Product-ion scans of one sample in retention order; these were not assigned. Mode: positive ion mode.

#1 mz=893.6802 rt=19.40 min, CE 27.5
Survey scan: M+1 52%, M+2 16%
(825.696, 999);(571.471, 154);(549.489, 118);(569.455, 106);(547.473, 77);(88.113, 32);(90.977, 25);(81.071, 22);(543.439, 17);(237.222, 17);(95.086, 16);(135.117, 14);(83.086, 14);(521.457, 13);(97.102, 12);(97.008, 11);(121.102, 11);(577.521, 10)

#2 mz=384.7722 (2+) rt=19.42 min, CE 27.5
(102.092, 999);(384.773, 373);(585.376, 343);(123.117, 177);(97.008, 155);(234.178, 117);(202.108, 91);(284.186, 80);(81.071, 58);(62.061, 57);(586.381, 52);(402.213, 43);(128.107, 37);(228.521, 35);(103.095, 32);(302.196, 30);(184.170, 30);(467.350, 30)

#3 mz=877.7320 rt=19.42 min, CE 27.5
(74.097, 999);(877.727, 618);(623.502, 86);(575.504, 84);(595.471, 80);(597.487, 77);(75.101, 66);(573.489, 56);(601.522, 51);(95.086, 37);(81.071, 32);(97.009, 28);(135.117, 21);(121.102, 21);(67.055, 19);(97.005, 18);(74.061, 18);(100.113, 17)

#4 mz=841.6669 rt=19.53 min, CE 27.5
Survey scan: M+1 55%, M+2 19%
(773.664, 999);(97.008, 362);(545.456, 208);(495.441, 140);(97.005, 129);(517.423, 123);(523.473, 111);(228.883, 108);(585.449, 67);(324.960, 65);(107.051, 59);(97.102, 54);(85.963, 51);(125.902, 47);(143.961, 47);(123.117, 47);(117.099, 46);(64.056, 46)

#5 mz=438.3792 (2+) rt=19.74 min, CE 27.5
(133.086, 999);(239.149, 983);(89.060, 682);(177.113, 194);(66.389, 165);(151.097, 144);(80.949, 128);(216.923, 118);(149.118, 95);(158.964, 88);(90.977, 83);(107.967, 72);(195.123, 71);(107.071, 61);(97.009, 58);(66.396, 52);(87.045, 48);(98.919, 48)

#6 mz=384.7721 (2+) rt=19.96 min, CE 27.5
(102.092, 999);(384.773, 300);(585.376, 243);(65.627, 234);(123.117, 168);(202.108, 97);(97.007, 88);(62.061, 62);(284.186, 50);(586.378, 46);(334.728, 45);(234.178, 43);(102.128, 39);(65.629, 36);(402.214, 33);(128.107, 31);(81.071, 30);(302.197, 30)

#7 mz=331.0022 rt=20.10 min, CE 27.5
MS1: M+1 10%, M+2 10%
(98.985, 999);(159.042, 260);(176.990, 132);(97.007, 101);(174.992, 63);(80.949, 48);(215.084, 31);(100.989, 29);(178.902, 28);(237.047, 25);(116.995, 22);(159.021, 22);(97.010, 13);(240.187, 13);(275.141, 12);(140.011, 12);(157.068, 12);(274.243, 11)

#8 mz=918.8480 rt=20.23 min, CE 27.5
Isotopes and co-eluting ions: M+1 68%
(88.113, 999);(88.076, 112);(97.006, 28)

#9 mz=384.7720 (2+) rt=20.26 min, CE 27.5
(102.092, 999);(384.773, 393);(585.376, 320);(65.915, 225);(123.117, 174);(202.108, 94);(284.186, 88);(234.178, 80);(62.061, 78);(81.071, 69);(586.377, 67);(97.006, 53);(128.107, 48);(95.086, 47);(334.728, 42);(302.196, 37);(184.170, 35);(65.914, 34)

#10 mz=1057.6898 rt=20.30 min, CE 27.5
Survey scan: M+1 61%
(90.977, 999);(158.964, 932);(226.952, 304);(853.724, 67);(97.008, 61)

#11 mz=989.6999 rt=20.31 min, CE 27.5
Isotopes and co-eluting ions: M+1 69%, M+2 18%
(853.727, 999);(597.486, 135);(571.471, 82);(599.500, 80);(549.488, 65);(97.006, 65);(577.520, 65);(575.504, 57);(94.859, 49);(853.641, 23);(229.230, 18);(83.086, 17);(94.855, 16);(887.853, 14);(237.221, 14);(737.472, 14);(855.727, 14);(81.071, 13)

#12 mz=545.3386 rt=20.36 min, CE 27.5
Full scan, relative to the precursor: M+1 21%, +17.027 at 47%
(363.173, 999);(307.110, 378);(423.230, 265);(419.236, 230);(433.215, 107);(489.277, 87);(97.008, 86);(251.047, 67);(367.168, 56);(479.293, 47);(97.005, 38);(57.071, 37);(475.299, 26);(415.204, 22);(289.181, 18);(507.568, 17);(494.716, 17);(199.097, 16)

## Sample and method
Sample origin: Homo sapiens
MS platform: Thermo Q Exactive Orbitrap
Run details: method: hexane phase; reversed phase C18; positive mode; extract: hexane phase; time: day 19; treatment: adipogenic differentiation cocktail; material: Adipocyte spheroids; strain: TERT-hWA
Dataset: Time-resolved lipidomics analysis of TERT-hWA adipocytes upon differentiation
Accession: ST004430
